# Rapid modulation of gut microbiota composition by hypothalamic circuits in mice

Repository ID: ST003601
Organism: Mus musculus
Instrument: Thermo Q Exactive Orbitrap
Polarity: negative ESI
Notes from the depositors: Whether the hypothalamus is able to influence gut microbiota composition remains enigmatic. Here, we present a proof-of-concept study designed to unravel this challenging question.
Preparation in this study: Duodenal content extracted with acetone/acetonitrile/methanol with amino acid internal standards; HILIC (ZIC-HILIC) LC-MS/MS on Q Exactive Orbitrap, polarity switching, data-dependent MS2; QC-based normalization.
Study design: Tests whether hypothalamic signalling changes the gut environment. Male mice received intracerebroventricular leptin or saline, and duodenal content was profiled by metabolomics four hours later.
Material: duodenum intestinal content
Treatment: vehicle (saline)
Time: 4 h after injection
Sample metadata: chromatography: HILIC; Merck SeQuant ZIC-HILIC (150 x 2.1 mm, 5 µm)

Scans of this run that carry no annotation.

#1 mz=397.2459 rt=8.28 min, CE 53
53.0076 12%; 53.9039 13%; 83.0258 19%; 91.9879 44%; 91.9944 43%; 98.0621 23%; 114.0578 13%; 169.0844 16%; 169.0987 28%; 183.1508 41%; 226.2479 15%; 227.1411 39%; 397.2468 100%

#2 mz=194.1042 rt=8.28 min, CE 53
51.7027 14%; 54.2272 13%; 54.3957 13%; 57.5677 14%; 70.6817 16%; 80.1751 18%; 91.9892 100%; 98.8111 18%; 108.7605 19%; 113.2075 14%

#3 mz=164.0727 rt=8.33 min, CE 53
52.1896 17%; 60.1630 14%; 64.0521 17%; 64.1679 15%; 66.1852 14%; 72.0094 19%; 74.4272 21%; 104.2897 16%; 138.7782 19%; 141.8024 18%; 148.0499 100%

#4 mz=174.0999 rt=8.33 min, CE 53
75.0131 44%; 91.9874 20%; 91.9925 58%; 127.8501 20%; 156.0762 100%; 167.0570 23%; 174.1003 71%

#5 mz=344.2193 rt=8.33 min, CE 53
60.9893 13%; 61.0603 14%; 74.0250 100%; 91.9908 41%; 129.1047 53%; 143.1206 34%; 198.0645 17%; 220.8433 17%; 231.8541 18%; 282.7639 19%; 300.1926 29%; 331.2037 19%; 341.8304 17%; 344.2198 67%

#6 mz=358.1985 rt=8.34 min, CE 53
70.2825 33%; 94.3604 39%; 103.4770 33%; 112.3410 34%; 131.2154 35%; 177.7901 34%; 233.3515 40%; 242.1875 65%; 358.1989 100%

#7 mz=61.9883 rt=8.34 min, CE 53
61.9884 100%

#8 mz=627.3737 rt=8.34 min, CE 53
83.9733 30%; 91.9912 100%; 147.8402 27%; 227.1385 26%; 390.8362 27%; 404.4624 28%; 434.6882 27%; 444.1112 29%; 477.1386 29%; 607.8085 29%; 627.3772 71%

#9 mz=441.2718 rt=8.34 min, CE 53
57.0513 37%; 91.9876 69%; 91.9937 100%; 147.1315 37%; 225.1616 38%; 441.2719 64%

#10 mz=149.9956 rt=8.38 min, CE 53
60.0770 61%; 73.1860 53%; 90.3245 64%; 142.8565 67%; 149.9956 100%

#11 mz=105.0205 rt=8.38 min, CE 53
59.0138 66%; 72.9934 32%; 75.0092 20%; 88.8858 11%; 105.0207 100%

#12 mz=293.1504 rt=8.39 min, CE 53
63.2117 45%; 79.7790 45%; 85.5778 40%; 91.9907 58%; 115.4534 45%; 212.9001 49%; 293.1516 100%

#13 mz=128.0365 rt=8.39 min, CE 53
73.0507 11%; 91.9915 100%; 116.0832 12%; 120.0348 12%; 128.0372 38%

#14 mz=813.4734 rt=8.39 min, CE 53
56.9661 11%; 73.0414 14%; 82.0667 15%; 88.0412 74%; 91.9922 15%; 96.0468 19%; 121.0421 15%; 129.1048 17%; 151.0887 26%; 169.0990 14%; 207.8732 15%; 224.1784 22%; 281.1996 20%; 502.0227 15%; 780.3209 18%; 813.4715 100%

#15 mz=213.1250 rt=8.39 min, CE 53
52.9358 40%; 76.7080 51%; 82.3562 48%; 86.3825 49%; 91.9912 100%; 137.7920 58%; 213.1255 78%

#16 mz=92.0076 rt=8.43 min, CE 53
56.4741 92%; 61.6893 100%

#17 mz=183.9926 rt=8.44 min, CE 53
68.9958 100%; 69.9993 38%; 91.9905 8%; 112.9868 12%; 113.9903 22%

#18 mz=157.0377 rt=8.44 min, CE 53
97.0047 83%; 97.0169 55%; 98.0087 100%; 115.0361 85%

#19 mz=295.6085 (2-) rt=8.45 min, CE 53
58.2896 4%; 59.7620 5%; 61.2043 5%; 75.3707 5%; 79.9578 77%; 80.9662 6%; 89.8445 5%; 91.9925 6%; 96.9611 100%; 98.3232 6%; 108.7777 6%; 123.3705 5%; 124.0090 9%; 147.5114 6%; 295.6111 9%; 301.9596 6%; 364.1608 7%; 494.2605 23%

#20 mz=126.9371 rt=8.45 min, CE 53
66.6805 12%; 69.2007 13%; 82.9467 100%; 91.9897 15%; 101.3147 12%; 115.3372 14%

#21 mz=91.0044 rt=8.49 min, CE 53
56.9977 89%; 59.0306 92%; 59.3352 99%; 64.1148 81%; 65.5217 89%; 74.8257 100%

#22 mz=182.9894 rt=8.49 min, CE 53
68.9959 100%; 112.9870 26%

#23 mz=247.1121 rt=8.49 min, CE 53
91.9915 31%; 110.0591 10%; 141.1049 29%; 155.1201 19%; 199.1103 32%; 247.1126 100%

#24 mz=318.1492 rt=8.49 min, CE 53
75.9917 5%; 88.0411 100%; 91.9921 20%; 114.0575 6%; 141.8620 5%; 143.1201 9%; 318.1499 59%

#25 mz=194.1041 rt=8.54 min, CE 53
58.2066 73%; 69.3560 72%; 111.2929 70%; 127.9826 86%; 148.9080 100%; 149.0011 87%; 176.4932 78%

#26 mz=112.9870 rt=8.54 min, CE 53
68.9958 100%; 112.9872 4%

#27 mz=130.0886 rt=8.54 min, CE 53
85.9476 4%; 91.9893 12%; 91.9944 8%; 105.9658 5%; 130.0887 100%

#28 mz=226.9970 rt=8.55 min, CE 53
71.0140 84%; 87.0098 51%; 91.9937 100%; 112.9895 69%

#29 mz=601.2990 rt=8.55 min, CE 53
64.9239 16%; 81.0227 43%; 88.0410 100%; 91.9911 33%; 96.0108 21%; 96.0468 33%; 109.0185 20%; 124.0526 20%; 172.1108 27%; 208.8713 17%

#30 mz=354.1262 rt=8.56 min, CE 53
77.9275 43%; 81.8901 45%; 88.0412 84%; 91.9889 100%; 91.9939 51%; 103.9553 44%; 217.2380 40%

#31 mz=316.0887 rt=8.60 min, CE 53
61.9883 100%

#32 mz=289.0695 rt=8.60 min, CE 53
79.9578 75%; 80.9657 100%; 91.9906 15%; 101.9946 5%

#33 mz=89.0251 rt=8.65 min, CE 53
69.1672 1%; 71.0140 3%; 73.5177 1%; 87.0095 2%; 89.0251 100%

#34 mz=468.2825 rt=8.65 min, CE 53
61.9885 11%; 66.0348 8%; 87.0570 23%; 91.9881 8%; 91.9932 13%; 114.0576 16%; 130.0889 14%; 183.1512 19%; 189.2250 10%; 210.1529 11%; 224.0751 9%; 227.1404 35%; 240.8195 11%; 259.0683 12%; 357.9090 11%; 468.2829 100%

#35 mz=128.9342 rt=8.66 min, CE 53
56.6371 10%; 64.3188 9%; 65.9017 10%; 84.9436 100%; 85.2575 11%; 91.9930 23%; 99.4957 12%; 118.1682 11%; 120.2925 11%

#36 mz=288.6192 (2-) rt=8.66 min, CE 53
79.9578 68%; 80.9657 100%; 106.9822 9%; 124.0090 5%; 147.7102 3%; 167.7826 3%; 360.5856 3%; 496.2745 44%; 497.2735 18%

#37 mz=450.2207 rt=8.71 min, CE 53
61.9883 100%; 91.9879 13%; 91.9944 12%; 111.0305 3%; 116.0734 14%; 129.0236 4%; 129.1049 22%; 186.1263 6%; 242.1873 4%; 252.2675 4%; 387.2266 25%

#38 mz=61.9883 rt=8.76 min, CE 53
61.9884 100%

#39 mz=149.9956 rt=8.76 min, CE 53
91.9888 100%; 91.9950 31%; 106.0058 27%; 128.9942 18%; 149.9960 50%

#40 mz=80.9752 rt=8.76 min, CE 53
50.3512 75%; 51.6299 82%; 60.1798 77%; 73.7766 96%; 74.9854 100%

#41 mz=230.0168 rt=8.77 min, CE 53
55.9545 6%; 61.9884 41%; 68.9959 100%; 69.0096 21%; 69.9992 41%; 91.9883 9%; 91.9933 13%; 96.0213 14%; 100.8636 7%; 104.0667 7%; 112.9874 15%; 113.9904 16%; 124.0166 28%; 143.0929 8%; 167.0221 90%; 183.9930 11%

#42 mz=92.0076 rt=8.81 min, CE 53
53.9118 94%; 72.0029 89%; 73.0111 100%

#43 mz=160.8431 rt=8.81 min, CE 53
63.6465 3%; 70.6157 2%; 99.3869 3%; 118.2937 3%; 129.4609 3%; 160.8434 100%

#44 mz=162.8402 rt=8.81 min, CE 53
56.2415 3%; 57.6109 3%; 61.0324 3%; 66.2185 3%; 162.8405 100%

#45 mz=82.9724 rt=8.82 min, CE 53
60.0833 99%; 74.2207 100%

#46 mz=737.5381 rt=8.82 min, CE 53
78.9594 100%

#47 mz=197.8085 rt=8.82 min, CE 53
91.9911 13%; 128.9304 6%; 160.8435 33%; 162.1939 7%; 162.8404 100%; 197.8091 32%

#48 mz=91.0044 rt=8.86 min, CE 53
68.0733 100%

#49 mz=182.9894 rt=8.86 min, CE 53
68.9958 100%; 112.9871 27%

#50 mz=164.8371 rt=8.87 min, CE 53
91.9908 10%; 114.9186 5%; 127.0214 4%; 164.8376 100%

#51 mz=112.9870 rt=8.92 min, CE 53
68.9959 100%; 112.9871 3%

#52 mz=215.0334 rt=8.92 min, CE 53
52.4197 18%; 53.6748 19%; 58.0620 19%; 63.1388 18%; 65.3095 21%; 74.4046 21%; 74.8595 22%; 91.9926 100%; 104.0928 22%

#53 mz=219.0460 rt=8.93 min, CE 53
55.9489 4%; 68.9958 100%; 91.9903 8%; 109.0109 4%; 112.9875 18%; 200.9576 5%

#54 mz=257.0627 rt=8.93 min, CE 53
91.9924 79%; 140.9477 41%; 220.8464 100%; 257.0635 54%

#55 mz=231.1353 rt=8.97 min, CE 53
68.9959 9%; 73.0409 17%; 91.9884 10%; 91.9947 5%; 130.0887 100%; 143.1204 28%; 187.1099 54%; 216.8414 3%; 231.1357 32%

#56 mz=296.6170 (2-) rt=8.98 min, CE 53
79.9577 73%; 80.9656 8%; 91.9917 4%; 96.9611 100%; 106.9821 6%; 124.0088 3%; 296.6173 15%; 496.2743 19%

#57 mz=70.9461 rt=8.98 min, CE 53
51.6977 92%; 51.9826 86%; 62.7456 91%; 67.5579 100%

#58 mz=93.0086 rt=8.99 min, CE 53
52.1957 42%; 65.0146 93%; 93.0102 100%

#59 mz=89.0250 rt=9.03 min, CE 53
54.6870 2%; 68.9790 2%; 71.0140 3%; 89.0251 100%

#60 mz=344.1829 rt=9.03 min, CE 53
71.0138 39%; 75.8937 17%; 88.0413 54%; 91.9927 41%; 228.1721 37%; 332.0291 22%; 336.6658 24%; 344.1824 100%

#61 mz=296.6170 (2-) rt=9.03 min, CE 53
79.9578 68%; 80.9656 7%; 96.9611 100%; 106.9821 6%; 124.0087 4%; 296.6172 19%; 496.2740 13%; 497.2773 7%

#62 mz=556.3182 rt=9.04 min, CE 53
78.9594 100%; 79.9577 6%; 91.9932 4%; 96.9609 7%; 224.0699 4%; 279.2324 6%; 281.2488 46%; 504.3098 3%; 506.3260 21%; 556.3168 21%

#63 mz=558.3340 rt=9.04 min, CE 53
78.9595 100%; 79.9577 22%; 96.9611 27%; 98.9569 3%; 282.2528 5%; 283.2646 22%; 284.2677 40%; 509.3440 20%

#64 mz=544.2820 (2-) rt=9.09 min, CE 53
78.9596 4%; 79.9578 61%; 80.9657 7%; 96.9612 100%; 106.9822 6%; 269.2498 4%; 296.6173 23%; 496.2739 27%; 544.2827 13%

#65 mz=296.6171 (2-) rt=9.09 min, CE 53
79.9577 75%; 80.9656 8%; 81.9536 12%; 95.9534 3%; 96.9611 100%; 98.9570 18%; 106.9821 4%; 496.2731 4%; 497.2771 13%; 498.2759 8%

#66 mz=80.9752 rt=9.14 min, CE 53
50.9556 81%; 55.0772 77%; 65.7739 81%; 71.5640 86%; 77.1391 97%; 78.3481 100%

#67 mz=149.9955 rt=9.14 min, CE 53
91.9912 65%; 101.0938 52%; 106.0056 83%; 149.9958 100%

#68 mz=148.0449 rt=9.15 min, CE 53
55.8045 55%; 85.3065 67%; 91.9907 66%; 148.0455 100%

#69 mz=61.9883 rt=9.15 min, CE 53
61.9883 100%

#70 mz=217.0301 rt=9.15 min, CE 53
60.3800 18%; 63.4293 19%; 69.5012 20%; 74.5446 20%; 81.5403 24%; 91.9912 100%; 104.2724 22%; 154.3761 22%; 189.1688 22%

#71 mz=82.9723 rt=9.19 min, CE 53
51.1860 73%; 58.5510 69%; 66.9594 100%; 72.5995 80%

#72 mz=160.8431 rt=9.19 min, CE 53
72.9213 1%; 91.9895 1%; 120.0140 1%; 136.1754 1%; 160.8434 100%

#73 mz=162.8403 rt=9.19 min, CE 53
91.9883 1%; 91.9930 1%; 109.0381 1%; 162.8405 100%

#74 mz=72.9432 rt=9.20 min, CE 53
51.1137 41%; 54.8415 47%; 62.9357 44%; 72.9434 100%
